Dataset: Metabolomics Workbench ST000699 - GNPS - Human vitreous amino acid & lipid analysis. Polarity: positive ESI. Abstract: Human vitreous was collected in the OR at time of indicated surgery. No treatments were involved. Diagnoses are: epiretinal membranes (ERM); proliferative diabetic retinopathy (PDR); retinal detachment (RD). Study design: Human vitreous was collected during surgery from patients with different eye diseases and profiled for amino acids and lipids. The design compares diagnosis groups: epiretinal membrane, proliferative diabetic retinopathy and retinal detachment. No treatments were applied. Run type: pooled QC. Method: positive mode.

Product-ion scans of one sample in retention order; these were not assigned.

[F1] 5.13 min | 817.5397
Product m/z | Rel. Int.
817.5449 | 10000
800.5197 | 1741
744.4574 | 2152
713.4966 | 239
688.3939 | 4224
632.3325 | 1548
582.3502 | 684
576.2726 | 250
526.2874 | 1470
470.2286 | 1403
364.1878 | 795
219.1747 | 2563
179.1059 | 923
163.1093 | 507

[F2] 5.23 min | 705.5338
Product m/z | Rel. Int.
703.5620 | 696
702.5709 | 491
702.5493 | 389
701.5610 | 1380
687.5458 | 809
649.4932 | 1161
648.5117 | 413
648.4753 | 491
524.5046 | 354
187.0818 | 649
186.0773 | 2905
185.0767 | 3502
184.0731 | 10000
125.0002 | 345

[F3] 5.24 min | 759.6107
Product m/z | Rel. Int.
759.6111 | 1085
701.5594 | 10000
184.0733 | 2808

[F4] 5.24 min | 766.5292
Product m/z | Rel. Int.
763.0200 | 1398
748.5342 | 10000
724.5331 | 1060
723.5204 | 1362
721.5477 | 907
706.5731 | 2317
706.5444 | 1121
664.4711 | 1812
643.4423 | 2783
642.4085 | 1069
607.4825 | 1040
581.5392 | 1153
308.2912 | 1926
184.0717 | 2595

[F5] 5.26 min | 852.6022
Product m/z | Rel. Int.
852.6083 | 8042
834.5996 | 10000
575.5015 | 1622
184.0728 | 2849

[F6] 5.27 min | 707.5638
Product m/z | Rel. Int.
707.5684 | 10000
705.3173 | 113
648.4916 | 2815
524.4998 | 1808
518.4916 | 91
500.4771 | 179
494.4875 | 211

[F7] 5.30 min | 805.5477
Product m/z | Rel. Int.
805.5461 | 10000
774.5140 | 340
743.5055 | 185
723.5427 | 5869
715.5118 | 206
715.4567 | 254
704.5270 | 396
664.4678 | 1737
540.4742 | 988
415.2754 | 1102
414.2704 | 1436
413.2679 | 1085
333.2735 | 297
184.0732 | 1016

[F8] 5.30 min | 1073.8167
Product m/z | Rel. Int.
1073.8110 | 5078
1037.7214 | 322
723.5420 | 10000
707.5675 | 2793
664.4807 | 279
664.4543 | 709
540.4818 | 407

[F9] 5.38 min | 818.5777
Product m/z | Rel. Int.
783.5109 | 5961
745.4631 | 2835
689.3976 | 4331
688.4025 | 1132
633.3370 | 3068
632.3342 | 1108
565.3456 | 9048
564.3411 | 4538
347.1803 | 1390
346.1762 | 2507
220.1764 | 4371
219.1733 | 10000
218.1626 | 844
217.1583 | 2218

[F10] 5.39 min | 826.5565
Product m/z | Rel. Int.
826.5463 | 10000
808.5836 | 5850
767.4625 | 1130
643.4687 | 1339
184.0726 | 1306

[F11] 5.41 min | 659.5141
Product m/z | Rel. Int.
659.5127 | 9580
641.5023 | 1609
599.4359 | 667
598.4500 | 395
518.4891 | 10000
500.4799 | 3723
413.2563 | 307
280.2631 | 456
262.2545 | 817

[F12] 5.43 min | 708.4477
Product m/z | Rel. Int.
708.4432 | 10000
704.5239 | 192
691.3373 | 212
678.9957 | 972
668.4286 | 273
621.3560 | 919
621.3275 | 413
525.5037 | 275
506.4951 | 909
488.4840 | 879
280.2639 | 191
259.2072 | 303
184.0720 | 312
88.1132 | 1396

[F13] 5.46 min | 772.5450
Product m/z | Rel. Int.
772.5441 | 10000
755.5367 | 140
737.5152 | 123
712.5419 | 2534
711.5640 | 98
711.5310 | 135
653.4681 | 466
529.4882 | 105
529.4666 | 65
528.4779 | 131
184.0733 | 1451

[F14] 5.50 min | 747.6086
Product m/z | Rel. Int.
747.6002 | 10000
730.5323 | 457
729.5888 | 530
729.5599 | 189
689.5583 | 7295
184.0733 | 4851

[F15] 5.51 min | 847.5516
Product m/z | Rel. Int.
847.5549 | 10000
830.5405 | 630
830.5202 | 696
817.5053 | 353
787.5447 | 1262
787.5130 | 1638
774.4418 | 344
770.5045 | 1483
718.3871 | 595
686.3990 | 517
606.3021 | 425
552.3453 | 2068
219.1760 | 791
184.0730 | 395

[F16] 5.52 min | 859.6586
Product m/z | Rel. Int.
859.6538 | 5947
469.3638 | 1710
469.3223 | 256
413.2658 | 10000
184.0730 | 345

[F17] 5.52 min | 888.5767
Product m/z | Rel. Int.
888.5812 | 4541
858.4992 | 597
830.6249 | 551
830.5729 | 734
829.4976 | 440
829.1074 | 293
828.5061 | 10000
812.6194 | 436
768.4935 | 424
752.5375 | 559
752.5174 | 489
547.4780 | 1222
502.3220 | 285
219.1764 | 302

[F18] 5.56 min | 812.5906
Product m/z | Rel. Int.
794.6046 | 2400
754.5389 | 10000
752.5078 | 1011
655.4082 | 288
184.0736 | 2126

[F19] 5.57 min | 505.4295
Product m/z | Rel. Int.
447.4025 | 492
59.0621 | 10000

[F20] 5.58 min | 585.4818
Product m/z | Rel. Int.
585.4879 | 10000
525.3227 | 1605
497.2595 | 937
59.0634 | 1892

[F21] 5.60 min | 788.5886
Product m/z | Rel. Int.
788.5828 | 2598
770.6154 | 335
730.5366 | 10000
184.0731 | 1804

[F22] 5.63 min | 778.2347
Product m/z | Rel. Int.
778.2298 | 8316
758.5533 | 1513
757.5534 | 3088
756.5543 | 1910
752.5203 | 884
743.2044 | 924
719.4608 | 10000
595.4668 | 8311
573.4866 | 1836
373.0987 | 1532
372.1036 | 965
371.1018 | 1306
357.0667 | 1169
184.0729 | 1843

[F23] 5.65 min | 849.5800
Product m/z | Rel. Int.
849.5756 | 10000
831.5549 | 191
791.5786 | 155
790.5049 | 2174
789.5075 | 629
789.4676 | 311
780.5478 | 424
778.5417 | 532
772.4922 | 131
745.5742 | 151
737.5868 | 188
666.5195 | 1055
589.5237 | 188
184.0721 | 142

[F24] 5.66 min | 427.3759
Product m/z | Rel. Int.
397.7496 | 3979
323.0241 | 632
319.1942 | 10000
315.2511 | 624
293.1778 | 1504
203.1263 | 250
185.1153 | 3945
162.9478 | 673
121.0975 | 290
59.0609 | 878
57.0725 | 531

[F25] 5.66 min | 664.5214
Product m/z | Rel. Int.
664.5269 | 10000
647.5542 | 577
391.2719 | 224
184.0709 | 2571
149.0260 | 69

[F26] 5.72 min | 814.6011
Product m/z | Rel. Int.
814.6006 | 1477
756.5524 | 10000
755.4634 | 330
631.4698 | 391
184.0730 | 1295

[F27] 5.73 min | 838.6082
Product m/z | Rel. Int.
838.6046 | 1561
780.5534 | 10000
184.0733 | 1443

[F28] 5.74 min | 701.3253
Product m/z | Rel. Int.
695.5418 | 1881
596.9466 | 2323
471.4178 | 516
355.0692 | 1792
184.0724 | 10000
59.0514 | 320

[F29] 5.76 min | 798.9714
Product m/z | Rel. Int.
783.5843 | 953
782.5667 | 7067
781.5535 | 10000
780.6090 | 1427
780.5235 | 1110
757.5380 | 1250
756.5555 | 3123
542.5099 | 1058
391.2856 | 4883
185.0768 | 618
184.0750 | 8857
167.0313 | 440
149.0378 | 416
149.0174 | 762

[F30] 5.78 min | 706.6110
Product m/z | Rel. Int.
704.3163 | 245
688.5705 | 492
187.0810 | 494
186.0777 | 3594
185.0763 | 4365
184.0733 | 10000
124.9998 | 220

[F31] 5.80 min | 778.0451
Product m/z | Rel. Int.
778.0481 | 578
758.5717 | 1553
758.5387 | 396
757.5624 | 4053
756.5563 | 10000
726.5529 | 930
725.5413 | 1131
719.4763 | 695
719.4460 | 1126
704.5718 | 428
703.5620 | 351
666.4816 | 475
595.4637 | 1713
184.0727 | 4668

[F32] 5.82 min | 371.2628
Product m/z | Rel. Int.
371.2657 | 10000
364.1768 | 384
362.2578 | 6650
264.2697 | 2849
252.1558 | 426
240.0332 | 519
239.1384 | 466
222.0176 | 799
184.0726 | 773
180.9641 | 1237
180.9540 | 361
162.9465 | 3508
118.9196 | 574
86.0962 | 497

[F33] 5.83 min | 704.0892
Product m/z | Rel. Int.
685.5629 | 396
184.0731 | 10000
125.0000 | 524
86.0979 | 267

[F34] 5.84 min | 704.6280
Product m/z | Rel. Int.
702.3128 | 749
686.5667 | 1177
185.0763 | 4328
184.0733 | 10000
125.0003 | 600
86.0977 | 302

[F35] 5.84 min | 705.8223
Product m/z | Rel. Int.
703.3159 | 443
687.5689 | 631
186.0775 | 1997
185.0763 | 4467
184.0732 | 10000
124.9994 | 328

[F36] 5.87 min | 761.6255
Product m/z | Rel. Int.
761.6185 | 1885
744.5520 | 378
706.5267 | 309
703.5740 | 10000
685.5638 | 245
184.0729 | 3076

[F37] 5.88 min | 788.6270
Product m/z | Rel. Int.
788.6219 | 10000
783.5786 | 145
782.5704 | 150
777.5775 | 80
776.5781 | 185
770.6113 | 77
729.5028 | 150
728.5151 | 233
647.5020 | 2069
605.5134 | 111
599.5020 | 222
508.3321 | 60
502.3307 | 87
184.0731 | 1984

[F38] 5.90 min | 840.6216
Product m/z | Rel. Int.
840.6197 | 1769
782.5678 | 10000
184.0735 | 1242

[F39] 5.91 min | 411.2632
Product m/z | Rel. Int.
411.2624 | 4822
346.2145 | 1521
345.2095 | 1085
338.2192 | 859
338.1994 | 2147
337.2020 | 1930
329.0294 | 635
320.1992 | 3835
319.1961 | 10000
318.1963 | 1042
317.1731 | 1248
163.0154 | 895
125.0003 | 1175
86.0967 | 542

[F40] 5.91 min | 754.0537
Product m/z | Rel. Int.
751.5645 | 4479
729.5942 | 1634
725.5671 | 1777
725.5419 | 4083
708.5299 | 1756
707.5295 | 3009
706.5506 | 2778
706.5121 | 2776
703.5816 | 6356
703.5562 | 2543
693.5039 | 3621
692.4865 | 1737
666.4725 | 3265
184.0737 | 10000

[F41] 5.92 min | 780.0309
Product m/z | Rel. Int.
780.0270 | 976
759.5594 | 963
758.5515 | 962
757.5422 | 2243
730.5851 | 1260
729.6031 | 944
720.4661 | 6004
596.4971 | 1666
596.4691 | 7843
595.4669 | 1136
583.4568 | 1126
186.0789 | 953
185.0765 | 2094
184.0733 | 10000

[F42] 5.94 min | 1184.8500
Product m/z | Rel. Int.
1153.8282 | 4145
828.5394 | 3904
806.5905 | 4557
806.5598 | 2439
805.5803 | 3720
805.5450 | 2308
804.5447 | 10000
794.5625 | 8600
794.5265 | 3821
783.5974 | 3035
782.5780 | 6449
752.5836 | 2976
751.5720 | 7558
730.6107 | 2199

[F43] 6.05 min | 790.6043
Product m/z | Rel. Int.
752.5782 | 219
732.5518 | 10000
649.5195 | 1527
404.3871 | 1807
369.3496 | 6924
184.0729 | 2419

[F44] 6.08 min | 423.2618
Product m/z | Rel. Int.
423.2614 | 4631
419.2605 | 332
419.2487 | 1410
368.1974 | 7695
367.1962 | 10000
295.1992 | 209
191.0437 | 336
184.0702 | 330
124.9995 | 453
97.9655 | 240
86.1030 | 226
86.0975 | 918
56.9676 | 245

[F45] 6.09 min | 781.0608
Product m/z | Rel. Int.
781.0554 | 10000
770.4635 | 551
758.5654 | 456
754.5237 | 1308
733.5543 | 688
732.5541 | 901
721.4737 | 2533
696.4648 | 466
652.9389 | 564
597.4867 | 2455
575.5015 | 882
478.3248 | 604
184.0729 | 1645
146.9812 | 505

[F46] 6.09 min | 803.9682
Product m/z | Rel. Int.
784.5721 | 1654
783.5636 | 10000
782.5662 | 9128
758.5632 | 275
745.4763 | 740
621.4820 | 231
444.2241 | 225
413.2631 | 1967
185.0739 | 528
184.0735 | 5926
124.9982 | 252

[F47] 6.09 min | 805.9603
Product m/z | Rel. Int.
803.9768 | 266
782.5660 | 707
769.4810 | 243
746.4816 | 1613
622.4873 | 1434
621.4812 | 277
184.0734 | 10000
124.9991 | 234

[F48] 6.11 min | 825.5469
Product m/z | Rel. Int.
825.5430 | 10000
807.5651 | 128
804.5704 | 152
785.4329 | 294
767.5742 | 731
712.2563 | 120
697.4250 | 617
661.4391 | 132
642.5181 | 139
623.5026 | 423
550.3284 | 1003
526.3240 | 162
478.3265 | 1030
184.0740 | 266

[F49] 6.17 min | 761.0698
Product m/z | Rel. Int.
758.1328 | 345
186.0776 | 1343
185.0765 | 3365
184.0735 | 10000
124.9999 | 502
86.0977 | 228

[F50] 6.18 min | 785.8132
Product m/z | Rel. Int.
783.0548 | 623
187.0807 | 401
186.0778 | 3061
185.0765 | 4429
184.0735 | 10000

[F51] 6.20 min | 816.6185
Product m/z | Rel. Int.
816.6089 | 2141
782.5631 | 208
758.5674 | 10000
184.0729 | 1732

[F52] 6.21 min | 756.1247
Product m/z | Rel. Int.
264.2586 | 249
185.0803 | 417
184.0726 | 10000

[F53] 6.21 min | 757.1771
Product m/z | Rel. Int.
185.0853 | 622
184.0735 | 10000
125.0044 | 1214

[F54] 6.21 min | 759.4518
Product m/z | Rel. Int.
757.1307 | 917
497.3428 | 227
496.3391 | 230
185.0757 | 2906
184.9619 | 264
184.0730 | 10000
125.0002 | 765
86.0978 | 337

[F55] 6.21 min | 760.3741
Product m/z | Rel. Int.
186.0774 | 450
185.0762 | 2272
184.0733 | 10000
124.9999 | 500
86.0977 | 250

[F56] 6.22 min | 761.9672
Product m/z | Rel. Int.
759.1320 | 575
187.0811 | 463
186.0778 | 3513
185.0764 | 4829
184.0734 | 10000
124.9999 | 316

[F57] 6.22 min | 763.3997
Product m/z | Rel. Int.
760.5853 | 1139
760.1149 | 590
759.5654 | 1770
758.5797 | 1179
580.5474 | 516
499.3498 | 638
188.0860 | 343
188.0760 | 440
187.0818 | 1958
186.0757 | 6964
185.0757 | 4277
184.0717 | 10000
126.0070 | 320
125.0019 | 986

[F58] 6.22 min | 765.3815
Product m/z | Rel. Int.
624.5067 | 10000
623.5009 | 1761

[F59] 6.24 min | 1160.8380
Product m/z | Rel. Int.
1160.8352 | 9438
806.5690 | 627
805.5439 | 2427
804.5446 | 4856
783.5835 | 1290
782.5724 | 4495
781.5510 | 6084
780.5527 | 10000
759.5688 | 3167
758.5678 | 8569
745.4775 | 1105
721.5023 | 461
721.4802 | 1379
184.0732 | 1238

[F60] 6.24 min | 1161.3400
Product m/z | Rel. Int.
1161.3489 | 4180
806.5708 | 1664
805.5519 | 1321
804.5490 | 1183
784.6019 | 483
784.5814 | 680
783.5638 | 513
782.5663 | 10000
781.5532 | 2271
780.5475 | 4221
759.5722 | 2620
758.5688 | 6860
721.4833 | 696
184.0729 | 1361
